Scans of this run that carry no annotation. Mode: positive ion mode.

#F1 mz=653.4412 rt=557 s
mzs: [80.9469,140.0657,140.9005,161.0969,179.1030,195.1000,197.0782,211.0938,225.1047,235.1329,295.1185,313.2691,337.2007,339.1789,433.3286,465.3349,537.3651,633.4497,650.4427,651.4425,653.4457]
intensities: [11,11,7,7,6,9,7,14,6,6,6,6,6,7,5,7,7,9,26,91,100]

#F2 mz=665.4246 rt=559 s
mzs: [123.0423,137.0568,171.0998,179.1048,181.0814,183.0638,199.0939,221.1214,225.1084,237.1066,283.2628,305.1839,311.1520,311.2937,312.2936,319.1842,347.2158,363.2120,379.1759,409.1826,410.1825,435.2431,477.3145,491.3357,495.2807,505.3495,523.3600,524.5043,605.4320,662.4459,663.4519,665.4256]
intensities: [3,2,5,2,3,5,3,2,3,2,4,2,2,19,2,2,5,6,2,10,3,2,6,6,2,5,3,4,3,17,32,100]

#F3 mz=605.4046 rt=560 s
mzs: [125.0940,137.0585,139.1206,145.0980,163.1049,217.1578,239.1318,263.1291,283.2658,305.1762,307.1453,318.1788,347.2316,349.1610,350.1628,449.3251,450.3203,491.3393,602.3948,603.3918,605.4038]
intensities: [5,2,2,3,3,2,3,2,2,6,2,2,2,3,3,12,3,3,5,27,100]

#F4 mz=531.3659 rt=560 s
mzs: [187.1484,195.0981,233.1199,237.0737,251.1257,277.1406,293.2078,307.1882,337.2762,475.3126,528.3729,529.3485,529.4045,531.3647]
intensities: [4,22,4,5,7,7,3,5,7,5,5,22,47,100]

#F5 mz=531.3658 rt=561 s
mzs: [181.0795,195.0965,209.0751,233.1132,237.1060,249.1093,251.1253,263.1610,321.2384,337.2728,415.2619,475.3196,528.3805,529.2543,529.3552,529.4088,531.3654]
intensities: [3,9,4,3,3,3,4,5,5,5,3,4,4,3,10,24,100]

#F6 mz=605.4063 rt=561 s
mzs: [109.0991,147.1128,191.0681,209.1180,235.1000,263.1217,279.1526,305.1688,307.1465,323.2570,349.1591,449.3241,450.3289,535.3640,549.3746,571.3583,602.4057,602.4507,603.3950,603.5038,605.4041]
intensities: [3,4,3,5,3,5,4,7,4,4,5,10,6,3,3,4,5,6,38,4,100]

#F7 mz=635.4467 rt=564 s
mzs: [109.0634,109.1007,211.0913,237.1066,249.1088,249.1448,293.1622,311.2928,335.1852,377.1859,381.1889,447.3245,616.4280,632.4275,633.4344,635.4413]
intensities: [3,5,4,4,3,4,3,6,4,4,6,16,5,16,70,100]

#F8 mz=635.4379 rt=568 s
mzs: [95.0483,95.0841,123.0410,139.1078,163.0692,163.1118,233.1146,283.2628,293.1724,307.1497,311.2907,351.2064,387.2473,421.2586,447.3242,450.3276,493.3552,519.3452,591.3857,632.4199,633.4323,633.9269,635.4448]
intensities: [4,3,4,3,4,3,5,9,4,3,9,5,8,5,8,4,5,4,3,15,67,4,100]

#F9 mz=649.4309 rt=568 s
mzs: [125.0936,127.1120,179.0661,181.0833,209.0766,221.1191,305.1332,347.2154,365.1928,387.2471,388.2476,475.3411,493.3450,505.3400,507.3725,533.3444,535.3520,591.4233,646.4398,647.4388,649.4297]
intensities: [7,6,6,7,6,6,6,9,7,18,8,5,6,5,6,7,5,5,26,58,100]

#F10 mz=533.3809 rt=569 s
mzs: [123.0408,193.0779,197.0757,249.1078,263.1626,387.2477,449.3220,530.4105,531.3666,533.3821]
intensities: [5,2,3,10,3,5,2,3,26,100]

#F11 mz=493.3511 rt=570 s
mzs: [101.0578,147.0807,149.0930,191.1070,237.1113,490.3542,491.3349,491.3673,493.3495]
intensities: [5,5,5,5,4,7,9,12,100]

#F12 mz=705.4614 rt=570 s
mzs: [123.0413,149.0918,181.1271,207.1368,209.0734,209.1160,227.1251,237.1062,249.1099,302.7995,306.2779,307.2798,387.2488,388.2528,401.2309,402.2365,403.2363,405.2236,517.3430,537.3620,645.4695,702.4625,703.4788,705.4633]
intensities: [10,5,4,4,5,5,4,4,5,5,11,5,17,7,5,8,6,5,8,4,4,20,54,100]

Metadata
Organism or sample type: Homo sapiens
Acquired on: maXis
Study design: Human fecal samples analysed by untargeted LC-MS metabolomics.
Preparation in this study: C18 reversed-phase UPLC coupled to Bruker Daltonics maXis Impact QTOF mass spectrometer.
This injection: material: feces; method: C18 reversed-phase UPLC, Bruker maXis Impact QTOF
Title: ONR - Human- QTOF
Accession: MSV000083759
